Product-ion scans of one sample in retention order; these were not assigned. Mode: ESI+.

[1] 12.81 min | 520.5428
mz_values: [252.2820, 264.2843, 265.2865, 282.2952]
intensity_values: [12, 100, 19, 13]

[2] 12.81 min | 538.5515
mz_values: [252.2836, 253.2861, 264.2865, 265.2879, 282.2961, 283.2990, 520.5400]
intensity_values: [23, 4, 100, 41, 34, 6, 5]

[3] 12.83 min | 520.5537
mz_values: [252.2883, 264.2893, 265.2919, 282.3002]
intensity_values: [13, 100, 20, 17]

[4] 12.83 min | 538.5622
mz_values: [252.2884, 253.2910, 264.2917, 265.2929, 282.3014, 283.3045, 520.5495]
intensity_values: [24, 4, 100, 40, 36, 6, 5]

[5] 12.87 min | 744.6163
mz_values: [137.1421, 184.0872, 185.0926, 265.2712, 601.5636, 603.5792, 603.6695, 604.5861, 605.5986, 606.5975, 742.6385]
intensity_values: [4, 100, 7, 9, 5, 17, 4, 15, 18, 5, 6]

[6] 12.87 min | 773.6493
mz_values: [137.1444, 184.0870, 185.0907, 185.1453, 307.3260, 342.3398, 385.3020, 392.3236, 627.5807, 629.5930, 773.6426]
intensity_values: [5, 100, 11, 4, 7, 6, 18, 7, 4, 5, 5]

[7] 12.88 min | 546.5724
mz_values: [97.1095, 109.1075, 110.1141, 127.1182, 207.1123, 228.9619, 250.2735, 252.3002, 253.8227, 262.2752, 262.3213, 263.2776, 264.2922, 265.0867, 265.2971, 280.2851, 282.3025, 284.3253, 285.3183, 319.2945, 341.2713, 446.3654]
intensity_values: [5, 7, 6, 6, 5, 5, 17, 7, 6, 100, 7, 20, 15, 5, 6, 20, 7, 6, 5, 5, 5, 6]

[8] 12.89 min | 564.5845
mz_values: [250.2744, 262.2753, 263.2787, 264.2896, 280.2875, 281.2902, 546.5715]
intensity_values: [11, 100, 23, 12, 17, 4, 4]

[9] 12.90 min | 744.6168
mz_values: [121.1115, 125.0096, 135.1269, 144.0372, 149.1461, 165.1783, 184.0889, 185.0905, 247.2630, 265.2731, 266.2709, 306.2987, 308.3243, 332.3261, 339.3136, 498.4305, 601.5734, 603.5856, 604.5881, 605.6032, 606.6021, 742.6465]
intensity_values: [5, 5, 6, 4, 5, 6, 100, 7, 5, 6, 6, 5, 21, 5, 6, 4, 7, 65, 46, 19, 8, 5]

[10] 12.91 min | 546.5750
mz_values: [169.1888, 172.1676, 178.1767, 184.0901, 250.2779, 262.2760, 263.2782, 264.2928, 280.2899, 281.2925, 284.3187, 363.3332, 546.5733]
intensity_values: [5, 4, 4, 4, 10, 100, 14, 25, 20, 6, 6, 5, 9]

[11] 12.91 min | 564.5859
mz_values: [250.2753, 262.2769, 263.2795, 264.2920, 265.2968, 280.2893, 282.3051]
intensity_values: [13, 100, 22, 32, 6, 14, 5]

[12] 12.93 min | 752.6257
mz_values: [133.1094, 147.1326, 149.0188, 157.1171, 203.1983, 215.1954, 266.3059, 279.2909, 292.3315, 307.3268, 358.3524, 359.2976, 361.3107, 362.3072, 363.3219, 365.2971, 389.3394, 390.3182, 390.3449, 609.5736, 611.5984, 612.6013]
intensity_values: [14, 12, 13, 22, 18, 16, 21, 18, 21, 14, 21, 17, 63, 21, 100, 17, 43, 24, 18, 16, 16, 12]

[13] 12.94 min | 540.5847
mz_values: [109.1138, 252.2890, 254.3066, 256.2876, 257.2893, 258.2866, 264.2925, 265.2949, 266.3089, 267.3094, 282.3054, 283.3088, 284.3205, 285.3229, 302.3341, 504.5612, 522.5745, 523.5778, 540.5918]
intensity_values: [4, 19, 9, 57, 12, 5, 100, 40, 35, 7, 29, 7, 67, 17, 19, 9, 84, 39, 4]

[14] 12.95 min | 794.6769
mz_values: [95.0969, 125.0135, 141.1397, 184.0897, 184.1272, 185.0936, 186.0936, 478.3842, 606.6151, 653.5989]
intensity_values: [5, 6, 4, 100, 6, 24, 6, 5, 5, 10]

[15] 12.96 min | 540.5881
mz_values: [109.1111, 254.3077, 255.3096, 256.2878, 257.2921, 264.2944, 265.2971, 266.3100, 267.3131, 284.3221, 285.3249, 302.3336, 504.5623, 522.5757, 523.5779, 524.5790]
intensity_values: [6, 8, 4, 64, 9, 22, 6, 57, 13, 96, 14, 15, 9, 100, 29, 9]

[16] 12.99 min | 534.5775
mz_values: [91.0607, 157.1730, 170.0755, 201.0970, 228.9738, 239.2570, 252.2947, 264.2938, 266.3048, 267.3105, 278.3130, 280.2885, 282.3038, 296.3257, 425.4666, 450.3277, 498.3882, 502.5521, 518.5450, 519.5433, 522.5637, 531.4334]
intensity_values: [10, 8, 10, 10, 8, 15, 12, 65, 19, 14, 100, 35, 20, 28, 8, 9, 9, 10, 8, 9, 9, 11]

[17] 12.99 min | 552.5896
mz_values: [264.2925, 266.3098, 267.3131, 278.3114, 279.3140, 296.3237]
intensity_values: [15, 13, 4, 100, 24, 21]

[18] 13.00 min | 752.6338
mz_values: [105.0797, 107.0971, 119.0901, 122.1137, 135.1294, 147.1342, 164.0377, 173.1460, 175.1641, 189.1852, 261.2878, 317.2770, 334.0285, 361.3088, 363.3293, 363.4153, 364.2988, 387.3331, 389.3399, 389.3842, 390.3460, 611.5942]
intensity_values: [29, 17, 17, 21, 19, 21, 17, 15, 15, 15, 17, 16, 15, 19, 36, 19, 38, 22, 100, 15, 48, 29]

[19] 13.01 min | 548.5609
mz_values: [91.0607, 93.0768, 109.1123, 147.0873, 252.2934, 256.2799, 264.2946, 266.3076, 268.2877, 278.3112, 282.3078, 296.3218, 325.2797, 504.5641, 534.5766]
intensity_values: [5, 5, 9, 5, 6, 5, 29, 16, 6, 100, 17, 14, 4, 6, 6]

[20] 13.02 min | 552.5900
mz_values: [250.2772, 251.2784, 252.2932, 264.2936, 265.2979, 266.3089, 278.3112, 279.3139, 282.3061, 296.3243, 534.5759]
intensity_values: [16, 6, 10, 100, 21, 10, 66, 14, 16, 13, 5]

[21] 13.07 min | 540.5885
mz_values: [109.1124, 146.0092, 163.1594, 236.2625, 253.2922, 254.3061, 264.2951, 265.2978, 266.3083, 267.1721, 268.3243, 269.3360, 281.2927, 282.3063, 284.3213, 285.3187, 302.3339, 303.3339, 323.2696, 522.5793, 538.5208, 540.5818]
intensity_values: [11, 10, 10, 10, 13, 10, 100, 38, 25, 11, 27, 31, 10, 22, 40, 10, 29, 11, 9, 24, 12, 10]

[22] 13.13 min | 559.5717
mz_values: [98.0393, 149.1094, 211.1534, 262.2681, 262.2907, 263.2897, 321.9603, 359.2466, 363.1796, 383.1814, 396.2055, 398.3054, 457.2796, 475.0526, 485.5213, 538.5884, 542.5355, 550.5009, 556.3049, 557.0547, 557.5624, 559.5717]
intensity_values: [4, 4, 3, 3, 4, 4, 4, 4, 4, 4, 3, 3, 4, 3, 5, 3, 3, 3, 3, 5, 3, 100]

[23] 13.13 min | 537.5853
mz_values: [135.1360, 140.0560, 210.9599, 247.8685, 252.2959, 254.1167, 264.2928, 265.3000, 268.3209, 281.3214, 282.3054, 282.3424, 283.3098, 283.3430, 299.3331, 300.3087, 300.3358, 522.5739, 535.3792, 535.4651, 537.5882]
intensity_values: [4, 4, 5, 4, 6, 6, 31, 7, 5, 21, 100, 9, 16, 4, 17, 6, 7, 6, 14, 6, 7]

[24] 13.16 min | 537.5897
mz_values: [252.2923, 264.2955, 281.3224, 282.3080, 283.3109, 299.3365, 300.3395, 535.3746, 537.5838]
intensity_values: [5, 12, 19, 100, 22, 25, 19, 13, 7]

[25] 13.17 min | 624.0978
mz_values: [394.0109, 476.0434, 478.0346, 540.0621, 558.0760, 622.0920]
intensity_values: [6, 7, 5, 16, 5, 100]

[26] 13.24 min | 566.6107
mz_values: [236.2623, 252.2945, 264.2964, 265.2994, 282.3088, 283.3120, 548.5988]
intensity_values: [4, 15, 100, 21, 19, 5, 5]

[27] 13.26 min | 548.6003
mz_values: [54.0856, 95.0966, 120.0674, 121.1107, 141.0641, 161.1116, 224.2599, 236.2637, 252.2957, 253.3013, 255.2588, 264.2962, 265.3013, 266.3004, 272.1857, 282.3111, 519.5967, 522.5281, 545.4194, 548.5930]
intensity_values: [5, 5, 5, 5, 5, 4, 4, 15, 10, 5, 4, 100, 25, 10, 5, 22, 5, 15, 4, 5]

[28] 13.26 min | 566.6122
mz_values: [236.2621, 252.2959, 264.2975, 265.3007, 282.3101, 283.3136]
intensity_values: [11, 12, 100, 19, 16, 6]

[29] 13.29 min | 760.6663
mz_values: [124.8653, 146.9997, 166.0878, 184.0939, 185.1000, 186.1053, 442.2904, 478.3858, 479.3800, 497.2982, 551.5653, 573.5573, 574.5480, 579.5908, 625.3761, 698.5698, 735.6550, 757.6265, 757.7086, 758.6664]
intensity_values: [11, 6, 13, 100, 9, 10, 7, 10, 7, 9, 5, 10, 8, 7, 10, 8, 8, 7, 6, 6]

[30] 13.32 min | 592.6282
mz_values: [111.1286, 121.1175, 149.1501, 209.2079, 213.2179, 236.2602, 250.2812, 251.2810, 252.2916, 261.1042, 262.0462, 262.2802, 263.2820, 264.2933, 264.7304, 280.2926, 313.3655, 368.2735, 370.2343, 556.6083, 560.7181, 574.6205]
intensity_values: [5, 5, 6, 6, 7, 7, 18, 5, 5, 5, 5, 100, 36, 11, 5, 36, 8, 6, 5, 9, 5, 7]

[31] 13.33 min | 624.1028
mz_values: [274.9675, 289.9724, 331.9922, 414.0280, 416.0161, 456.0351, 478.0416, 540.0621, 558.0745, 622.0969, 624.1111]
intensity_values: [5, 6, 7, 5, 7, 6, 11, 27, 7, 100, 4]

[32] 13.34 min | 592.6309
mz_values: [208.2320, 236.2718, 250.2805, 262.2818, 263.2859, 264.2964, 280.2956, 281.2991, 283.3224, 545.6087, 574.6143]
intensity_values: [4, 4, 21, 100, 14, 10, 18, 9, 4, 4, 8]

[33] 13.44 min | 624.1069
mz_values: [267.9699, 350.0055, 394.0165, 456.0410, 478.0397, 540.0694, 558.0800, 622.1016, 622.1973, 624.1140]
intensity_values: [4, 4, 5, 8, 6, 16, 5, 100, 4, 5]

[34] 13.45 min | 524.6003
mz_values: [109.1141, 231.2666, 256.2918, 257.2973, 268.3301, 269.3379, 273.9384, 286.3409, 323.2233, 337.0966, 433.9006, 436.3015, 467.2861, 480.7199, 497.5892, 504.5622, 506.5862, 507.5930, 508.5934, 508.7010, 521.4280, 524.6055]
intensity_values: [7, 7, 14, 10, 100, 19, 7, 9, 7, 7, 5, 7, 5, 5, 5, 6, 23, 16, 5, 9, 7, 6]

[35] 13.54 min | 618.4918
mz_values: [105.9968, 149.1484, 170.9841, 306.0450, 311.9821, 314.0642, 330.0165, 352.0010, 376.9834, 394.0207, 396.9981, 412.0311, 414.0270, 416.0192, 450.2967, 456.0453, 456.0853, 476.0456, 478.0425, 540.0670, 540.1492, 558.0817]
intensity_values: [23, 23, 23, 23, 28, 33, 22, 64, 22, 51, 23, 26, 23, 31, 39, 39, 22, 27, 67, 100, 27, 27]

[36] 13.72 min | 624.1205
mz_values: [207.9996, 267.0333, 267.9827, 269.9852, 293.9707, 350.0338, 352.0174, 354.9829, 394.0288, 414.0322, 456.0558, 457.0529, 464.5249, 476.0579, 478.0552, 540.0829, 541.0865, 558.0875, 608.6645, 622.1146, 622.2008, 624.1121]
intensity_values: [4, 4, 6, 5, 5, 6, 7, 5, 10, 5, 6, 5, 6, 9, 23, 22, 9, 14, 5, 100, 6, 6]

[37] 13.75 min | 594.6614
mz_values: [121.1170, 133.9753, 183.1986, 224.2673, 236.2675, 237.2780, 240.0860, 250.2892, 252.3026, 253.3130, 254.2849, 255.2828, 259.1760, 264.3043, 265.3043, 266.3173, 266.7872, 282.3133, 283.3296, 419.3847, 546.6750, 576.6600]
intensity_values: [8, 16, 8, 8, 67, 23, 7, 12, 19, 8, 28, 12, 9, 100, 12, 12, 7, 24, 8, 9, 11, 10]

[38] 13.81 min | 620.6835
mz_values: [95.0956, 133.1089, 224.2667, 236.2684, 248.9663, 254.2846, 262.2888, 263.2954, 264.3054, 269.9716, 281.3114, 282.3173, 310.0512, 394.0255, 414.0349, 456.0506, 476.0765, 478.0560, 540.0856, 558.0915, 559.0933, 602.6755]
intensity_values: [16, 16, 19, 27, 16, 38, 100, 30, 21, 14, 20, 15, 14, 27, 16, 27, 17, 45, 40, 24, 13, 15]

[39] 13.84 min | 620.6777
mz_values: [124.0141, 126.0056, 135.1383, 249.0038, 262.2890, 263.2939, 282.3114, 287.9797, 289.9822, 290.9696, 311.0363, 352.0144, 354.0287, 354.9761, 396.0448, 414.0299, 458.0460, 478.0547, 518.6793, 540.0718, 558.0999, 583.7595]
intensity_values: [29, 26, 27, 25, 84, 37, 28, 41, 34, 31, 32, 50, 37, 25, 28, 52, 29, 67, 25, 100, 53, 25]

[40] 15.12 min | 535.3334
mz_values: [125.0224, 140.0446, 236.2426, 253.1337, 264.2745, 331.2163, 336.8073, 339.2926, 368.2438, 379.7997, 384.1937, 408.8029, 459.8096, 475.4820, 491.2541, 502.4952, 535.3293]
intensity_values: [12, 13, 12, 13, 17, 9, 13, 7, 8, 12, 7, 9, 8, 10, 7, 8, 100]

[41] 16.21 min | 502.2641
mz_values: [88.0987, 119.0829, 120.9582, 123.1139, 129.0596, 131.0793, 133.0914, 147.1095, 149.1304, 155.0745, 158.0996, 161.1245, 163.1429, 203.1672, 269.2084, 330.2592, 339.2698, 360.2362, 361.2514, 362.2568, 446.0795, 459.2103]
intensity_values: [11, 13, 18, 11, 11, 11, 23, 15, 13, 11, 14, 26, 14, 25, 15, 18, 11, 11, 100, 23, 13, 12]

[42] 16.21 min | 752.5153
mz_values: [91.0463, 105.0631, 119.0782, 121.0947, 131.0768, 135.1056, 161.1199, 199.1346, 203.1679, 269.2117, 289.2668, 294.2991, 307.2816, 361.2524, 362.2550, 363.2599, 364.2422, 389.2882, 392.2701, 393.2700, 466.3057, 611.5031]
intensity_values: [8, 6, 8, 7, 11, 11, 8, 7, 18, 9, 7, 9, 18, 100, 23, 7, 8, 12, 36, 9, 7, 13]

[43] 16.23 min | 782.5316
mz_values: [146.9742, 184.0641, 467.2327, 577.4918, 578.4960, 599.4741, 600.4760, 601.4774, 723.4603, 724.4628, 725.4645, 782.5305]
intensity_values: [100, 33, 5, 27, 13, 46, 19, 4, 49, 21, 6, 70]

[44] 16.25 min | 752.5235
mz_values: [119.0785, 121.0916, 146.9741, 164.0013, 184.0658, 203.1714, 287.2210, 294.3036, 307.2839, 361.2550, 362.2576, 389.2860, 392.2731, 441.2172, 551.4761, 573.4575, 611.5102, 612.5138, 697.4434, 698.4493, 709.4773, 752.5182]
intensity_values: [9, 11, 73, 20, 9, 12, 9, 13, 16, 100, 28, 18, 20, 14, 52, 62, 21, 14, 61, 8, 13, 10]

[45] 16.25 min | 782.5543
mz_values: [146.9787, 184.0696, 577.5085, 578.5113, 599.4896, 600.4926, 601.4975, 723.4803, 724.4828, 725.4867, 782.5533]
intensity_values: [100, 22, 24, 11, 40, 16, 4, 36, 15, 4, 56]

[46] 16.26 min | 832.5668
mz_values: [146.9781, 147.9812, 184.0695, 203.1758, 207.9919, 341.2968, 342.3022, 469.2554, 489.2295, 627.5229, 628.5231, 649.5042, 650.5074, 651.5096, 652.5887, 773.4928, 774.4977, 775.4980, 776.5780, 832.5665]
intensity_values: [77, 5, 35, 4, 7, 11, 5, 6, 7, 22, 7, 100, 42, 13, 7, 79, 38, 8, 6, 87]

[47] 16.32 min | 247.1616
mz_values: [83.1164, 107.0567, 122.0686, 124.0838, 125.0865, 126.0850, 135.0765, 148.0844, 149.0856, 165.1082, 166.1127, 178.0960, 189.1100, 206.9646, 207.1305]
intensity_values: [5, 13, 5, 100, 18, 6, 5, 38, 13, 15, 5, 4, 5, 5, 4]

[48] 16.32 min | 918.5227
mz_values: [109.1015, 146.9800, 147.9842, 184.0677, 184.1039, 185.0707, 249.9881, 268.0018, 274.0957, 465.7892, 504.3398, 526.3104, 577.5016, 578.5127, 599.4870, 723.4750, 724.4739, 782.5513, 782.6364, 783.5518, 881.6273, 918.5331]
intensity_values: [9, 40, 12, 35, 9, 8, 9, 8, 11, 9, 9, 8, 20, 21, 23, 34, 16, 100, 13, 45, 9, 9]

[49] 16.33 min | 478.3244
mz_values: [117.0684, 124.9967, 135.1151, 163.0119, 176.9930, 184.0730, 195.9276, 198.9329, 205.8982, 213.0269, 227.9633, 239.0188, 253.9723, 265.2487, 266.0328, 266.9576, 287.9459, 337.2746, 339.2857, 340.2888, 434.1225, 458.8094]
intensity_values: [13, 18, 13, 38, 12, 30, 18, 15, 14, 12, 14, 17, 18, 14, 12, 22, 12, 19, 100, 17, 20, 12]

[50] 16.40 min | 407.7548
mz_values: [124.9988, 128.9847, 157.0121, 163.0146, 166.0603, 167.0118, 170.9969, 173.0096, 181.0253, 184.0710, 184.9863, 185.0091, 196.9266, 198.9984, 199.0266, 237.9913, 264.2672, 333.1570, 335.1653, 337.1810, 338.1800, 355.1917]
intensity_values: [72, 20, 23, 85, 39, 21, 23, 21, 33, 100, 20, 27, 22, 19, 19, 22, 34, 27, 42, 60, 22, 46]

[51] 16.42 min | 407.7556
mz_values: [124.9993, 140.9883, 142.9988, 150.9834, 163.0144, 170.9952, 181.0227, 184.0721, 187.0064, 199.0249, 255.0681, 256.0021, 257.0833, 264.2659, 311.1672, 329.1729, 333.1511, 335.1668, 336.1807, 337.1819, 338.1807, 355.1906]
intensity_values: [52, 22, 20, 20, 86, 26, 33, 100, 21, 25, 23, 32, 21, 46, 22, 25, 24, 61, 29, 83, 24, 90]

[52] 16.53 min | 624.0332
mz_values: [393.9688, 477.9875, 540.0054, 558.0166, 622.0295]
intensity_values: [4, 5, 13, 4, 100]

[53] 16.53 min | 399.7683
mz_values: [98.9576, 115.9584, 133.9672, 163.0144, 174.8695, 184.0727, 212.9187, 213.9588, 222.8603, 229.9238, 244.9456, 247.9282, 295.1917, 313.2045, 316.9756, 330.9433, 331.2190, 331.9517, 339.2184, 351.9527, 375.9565, 393.9690]
intensity_values: [13, 100, 21, 29, 16, 23, 15, 14, 15, 28, 13, 13, 14, 21, 13, 13, 19, 11, 78, 11, 13, 15]

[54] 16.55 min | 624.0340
mz_values: [477.9896, 540.0051, 558.0153, 622.0293]
intensity_values: [5, 14, 6, 100]

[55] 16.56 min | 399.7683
mz_values: [115.9592, 118.9691, 133.9680, 163.0134, 186.9610, 229.9214, 238.8705, 245.9320, 247.9288, 254.9258, 295.1932, 298.9716, 313.2059, 321.2101, 322.2089, 331.2177, 331.9501, 339.2177, 340.2165, 351.9537, 394.9610, 395.9654]
intensity_values: [100, 23, 57, 40, 26, 22, 23, 31, 24, 29, 41, 24, 52, 49, 28, 32, 30, 94, 42, 23, 36, 36]

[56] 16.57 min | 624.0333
mz_values: [393.9691, 477.9884, 540.0044, 558.0143, 622.0293]
intensity_values: [4, 7, 13, 5, 100]

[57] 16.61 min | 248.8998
mz_values: [54.0840, 97.9707, 112.9341, 113.9616, 115.9587, 124.0867, 133.9689, 134.0067, 145.8577, 148.0844, 158.9040, 165.1122, 167.9183, 168.9560, 170.9488, 176.9312, 183.8618, 184.7821, 206.8482, 211.8931, 226.8952, 243.8734]
intensity_values: [9, 10, 10, 26, 100, 33, 12, 9, 9, 9, 9, 9, 9, 9, 9, 9, 10, 10, 9, 10, 11, 11]

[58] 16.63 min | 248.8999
mz_values: [110.8608, 111.8886, 113.9599, 115.9581, 116.9662, 124.0848, 133.9694, 140.9966, 145.0322, 148.0856, 154.8805, 161.8670, 162.8777, 164.9365, 174.8997, 182.9169, 190.1025, 192.9111, 193.9367, 197.0440, 227.8874, 239.2270]
intensity_values: [16, 17, 26, 100, 16, 23, 20, 17, 23, 17, 17, 16, 21, 16, 18, 17, 18, 28, 17, 21, 18, 18]

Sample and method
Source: Homo sapiens
Mass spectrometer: maXis
This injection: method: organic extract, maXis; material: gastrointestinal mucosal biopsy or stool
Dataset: Human dataset
Tags: Human, Gastrointestinal tract
